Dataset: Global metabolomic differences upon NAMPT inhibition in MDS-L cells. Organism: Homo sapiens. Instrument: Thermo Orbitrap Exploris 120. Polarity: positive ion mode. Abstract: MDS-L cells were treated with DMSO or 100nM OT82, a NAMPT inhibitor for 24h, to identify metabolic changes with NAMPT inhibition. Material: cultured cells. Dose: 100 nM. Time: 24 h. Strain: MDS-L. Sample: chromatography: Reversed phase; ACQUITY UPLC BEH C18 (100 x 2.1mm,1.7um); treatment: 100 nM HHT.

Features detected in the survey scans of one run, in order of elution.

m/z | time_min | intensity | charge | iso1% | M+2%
678.506 | 0.67 | 2.3e5 | - | - | -
554.602 | 0.67 | 2.2e5 | - | - | -
654.623 | 0.67 | 2.2e5 | - | - | -
520.670 | 0.67 | 2.2e5 | - | - | -
684.496 | 0.67 | 2.1e5 | - | - | -
766.481 | 0.67 | 2.0e5 | - | - | -
614.635 | 0.67 | 2.0e5 | - | - | -
784.487 | 0.67 | 2.0e5 | - | - | -
924.384 | 0.67 | 1.9e5 | - | - | -
560.591 | 0.67 | 1.9e5 | - | - | -
848.437 | 0.67 | 1.9e5 | - | - | -
904.446 | 0.67 | 1.8e5 | - | - | -
794.423 | 0.67 | 1.8e5 | - | - | -
660.534 | 0.67 | 1.8e5 | - | - | -
496.644 | 0.67 | 1.7e5 | - | - | -
882.399 | 0.67 | 1.6e5 | - | - | -
710.521 | 0.67 | 1.6e5 | - | - | -
802.411 | 0.67 | 1.6e5 | - | - | -
660.614 | 0.67 | 1.6e5 | - | - | -
718.573 | 0.67 | 1.5e5 | - | - | -
476.689 | 0.67 | 1.5e5 | - | - | -
438.685 | 0.67 | 1.5e5 | - | - | -
644.573 | 0.67 | 1.5e5 | - | - | -
652.562 | 0.67 | 1.4e5 | - | - | -
696.543 | 0.67 | 1.3e5 | - | - | -
612.638 | 0.67 | 1.3e5 | - | - | -
556.677 | 0.67 | 1.3e5 | - | - | -
674.591 | 0.67 | 1.2e5 | - | - | -
808.514 | 0.67 | 1.2e5 | - | - | -
732.550 | 0.67 | 1.2e5 | - | - | -
462.711 | 0.67 | 1.1e5 | - | - | -
598.661 | 0.68 | 4.7e5 | - | - | -
656.620 | 0.68 | 4.5e5 | - | - | -
192.024 | 0.68 | 4.4e5 | - | - | -
578.676 | 0.68 | 3.5e5 | - | - | -
574.682 | 0.68 | 3.2e5 | - | - | -
271.965 | 0.68 | 2.6e5 | - | - | -
634.638 | 0.68 | 2.3e5 | - | - | -
694.594 | 0.68 | 1.8e5 | - | - | -
810.511 | 0.68 | 1.5e5 | - | - | -
602.656 | 0.68 | 1.3e5 | - | - | -
672.594 | 0.68 | 1.2e5 | - | - | -
880.402 | 0.68 | 1.2e5 | - | - | -
124.938 | 0.68 | 4.1e5 | - | - | -
87.081 | 0.68 | 2.1e5 | - | - | -
191.040 | 0.68 | 1.6e5 | - | - | -
906.444 | 0.68 | 1.3e5 | - | - | -
440.777 | 0.69 | 1.9e5 | - | - | -
323.012 | 0.69 | 1.8e5 | - | - | -
692.597 | 0.69 | 1.4e5 | - | - | -
247.167 | 0.69 | 4.4e5 | - | - | -
540.703 | 0.69 | 4.2e5 | - | - | -
538.706 | 0.69 | 4.1e5 | - | - | -
158.154 | 0.69 | 3.3e5 | - | - | -
123.055 | 0.69 | 3.2e5 | - | - | -
148.043 | 0.69 | 2.5e5 | - | - | -
316.212 | 0.69 | 2.2e5 | - | - | -
276.836 | 0.69 | 2.1e5 | - | - | -
130.086 | 0.69 | 2.1e5 | - | - | -
182.902 | 0.69 | 2.0e5 | - | - | -
498.736 | 0.69 | 1.8e5 | - | - | -
366.826 | 0.69 | 1.7e5 | - | - | -
344.797 | 0.69 | 1.5e5 | - | - | -
144.952 | 0.69 | 1.2e5 | - | - | -
554.680 | 0.69 | 1.2e5 | - | - | -
164.008 | 0.69 | 9.5e4 | - | - | -
380.804 | 0.69 | 9.3e4 | - | - | -
424.785 | 0.70 | 4.0e5 | - | - | -
600.658 | 0.70 | 3.9e5 | - | - | -
416.780 | 0.70 | 3.8e5 | - | - | -
520.718 | 0.70 | 3.8e5 | - | - | -
306.871 | 0.70 | 3.1e5 | - | - | -
462.759 | 0.70 | 2.8e5 | - | - | -
638.680 | 0.70 | 2.5e5 | - | - | -
474.739 | 0.70 | 2.4e5 | - | - | -
476.736 | 0.70 | 2.3e5 | - | - | -
602.703 | 0.70 | 2.3e5 | - | - | -
275.110 | 0.70 | 2.3e5 | - | - | -
360.819 | 0.70 | 2.2e5 | - | - | -
534.695 | 0.70 | 2.2e5 | - | - | -
380.821 | 0.70 | 2.1e5 | - | - | -
242.100 | 0.70 | 2.1e5 | - | - | -
718.620 | 0.70 | 2.0e5 | - | - | -
498.718 | 0.70 | 1.9e5 | - | - | -
159.031 | 0.70 | 1.8e5 | - | - | -
496.721 | 0.70 | 1.6e5 | - | - | -
662.659 | 0.70 | 1.6e5 | - | - | -
349.183 | 0.70 | 1.5e5 | - | - | -
332.798 | 0.70 | 1.2e5 | - | - | -
740.602 | 0.70 | 1.0e5 | - | - | -
542.747 | 0.70 | 4.3e5 | - | - | -
244.896 | 0.70 | 4.2e5 | - | - | -
268.894 | 0.70 | 4.0e5 | - | - | -
336.840 | 0.70 | 4.0e5 | - | - | -
522.762 | 0.70 | 3.8e5 | - | - | -
496.739 | 0.70 | 3.7e5 | - | - | -
378.824 | 0.70 | 3.7e5 | - | - | -
582.765 | 0.70 | 3.6e5 | - | - | -
200.907 | 0.70 | 3.5e5 | - | - | -
494.742 | 0.70 | 3.2e5 | - | - | -
203.008 | 0.70 | 3.2e5 | - | - | -
660.662 | 0.70 | 3.0e5 | - | - | -
398.840 | 0.70 | 3.0e5 | - | - | -
580.721 | 0.70 | 2.9e5 | - | - | -
542.700 | 0.70 | 2.8e5 | - | - | -
232.917 | 0.70 | 2.7e5 | - | - | -
420.822 | 0.70 | 2.6e5 | - | - | -
544.744 | 0.70 | 2.4e5 | - | - | -
360.884 | 0.70 | 2.4e5 | - | - | -
600.706 | 0.70 | 2.2e5 | - | - | -
640.724 | 0.70 | 2.1e5 | - | - | -
426.830 | 0.70 | 2.0e5 | - | - | -
664.703 | 0.70 | 1.9e5 | - | - | -
644.766 | 0.70 | 1.9e5 | - | - | -
636.635 | 0.70 | 1.8e5 | - | - | -
556.742 | 0.70 | 1.8e5 | - | - | -
264.911 | 0.70 | 1.7e5 | - | - | -
486.786 | 0.70 | 1.7e5 | - | - | -
720.617 | 0.70 | 1.6e5 | - | - | -
604.747 | 0.70 | 1.6e5 | - | - | -
722.662 | 0.70 | 1.5e5 | - | - | -
716.624 | 0.70 | 1.5e5 | - | - | -
438.762 | 0.70 | 1.4e5 | - | - | -
536.739 | 0.70 | 1.2e5 | - | - | -
532.698 | 0.70 | 1.2e5 | - | - | -
440.759 | 0.70 | 1.0e5 | - | - | -
260.870 | 0.70 | 1.0e5 | - | - | -
778.576 | 0.70 | 7.7e4 | - | - | -
524.807 | 0.71 | 3.9e5 | - | - | -
498.783 | 0.71 | 3.7e5 | - | - | -
140.011 | 0.71 | 3.6e5 | - | - | -
220.118 | 0.71 | 3.5e5 | - | - | -
578.724 | 0.71 | 3.3e5 | - | - | -
464.803 | 0.71 | 3.2e5 | - | - | -
662.706 | 0.71 | 3.0e5 | - | - | -
440.825 | 0.71 | 2.8e5 | - | - | -
500.780 | 0.71 | 2.5e5 | - | - | -
418.777 | 0.71 | 2.3e5 | - | - | -
560.784 | 0.71 | 2.3e5 | - | - | -
480.843 | 0.71 | 2.3e5 | - | - | -
478.780 | 0.71 | 2.1e5 | - | - | -
84.045 | 0.71 | 2.0e5 | - | - | -
558.739 | 0.71 | 1.8e5 | - | - | -
116.995 | 0.71 | 1.7e5 | - | - | -
636.683 | 0.71 | 1.6e5 | - | - | -
642.721 | 0.71 | 1.6e5 | - | - | -
724.706 | 0.71 | 1.4e5 | - | - | -
338.837 | 0.71 | 1.3e5 | - | - | -
776.579 | 0.71 | 1.1e5 | - | - | -
175.090 | 0.71 | 1.1e5 | - | - | -
340.782 | 0.71 | 9.6e4 | - | - | -
584.762 | 0.71 | 9.3e4 | - | - | -
536.692 | 0.71 | 8.6e4 | - | - | -
114.055 | 0.71 | 8.4e4 | - | - | -
594.698 | 0.71 | 8.3e4 | - | - | -
484.789 | 0.71 | 3.4e5 | - | - | -
658.665 | 0.71 | 2.4e5 | - | - | -
144.066 | 0.71 | 1.2e5 | - | - | -
682.643 | 0.71 | 9.1e4 | - | - | -
616.633 | 0.71 | 8.8e4 | - | - | -
199.180 | 0.71 | 8.4e4 | - | - | -
582.718 | 0.71 | 9.4e4 | - | - | -
88.076 | 0.71 | 8.7e4 | - | - | -
187.126 | 0.71 | 8.1e4 | - | - | -
484.741 | 0.72 | 2.1e5 | - | - | -
812.508 | 0.72 | 9.2e4 | - | - | -
158.096 | 0.72 | 8.9e4 | - | - | -
452.757 | 0.72 | 7.3e4 | - | - | -
644.573 | 0.72 | 7.3e4 | - | - | -
752.552 | 0.72 | 6.0e4 | - | - | -
500.715 | 0.72 | 5.7e4 | - | - | -
102.092 | 0.72 | 5.3e4 | - | - | -
83.061 | 0.73 | 7.6e4 | - | - | -
552.653 | 0.73 | 6.9e4 | - | - | -
452.710 | 0.73 | 6.4e4 | - | - | -
129.055 | 0.73 | 5.8e4 | - | - | -
920.420 | 0.73 | 4.3e4 | - | - | -
608.615 | 0.73 | 6.5e4 | - | - | -
864.429 | 0.74 | 1.1e5 | - | - | -
682.500 | 0.74 | 9.2e4 | - | - | -
660.535 | 0.74 | 6.0e4 | - | - | -
754.549 | 0.74 | 5.6e4 | - | - | -
560.637 | 0.74 | 5.1e4 | - | - | -
612.608 | 0.74 | 5.0e4 | - | - | -
488.668 | 0.74 | 4.5e4 | - | - | -
784.440 | 0.74 | 1.6e5 | - | - | -
320.771 | 0.74 | 8.8e4 | - | - | -
82.537 | 0.74 | 8.3e4 | - | - | -
510.621 | 0.74 | 8.3e4 | - | - | -
778.449 | 0.74 | 8.2e4 | - | - | -
848.437 | 0.74 | 7.0e4 | - | - | -
926.428 | 0.74 | 6.2e4 | - | - | -
502.678 | 0.74 | 5.5e4 | - | - | -
926.381 | 0.74 | 4.6e4 | - | - | -
582.668 | 0.74 | 4.5e4 | - | - | -
668.523 | 0.75 | 1.8e5 | - | - | -
722.487 | 0.75 | 1.5e5 | - | - | -
786.437 | 0.75 | 1.1e5 | - | - | -
708.523 | 0.75 | 1.1e5 | - | - | -
868.422 | 0.75 | 1.0e5 | - | - | -
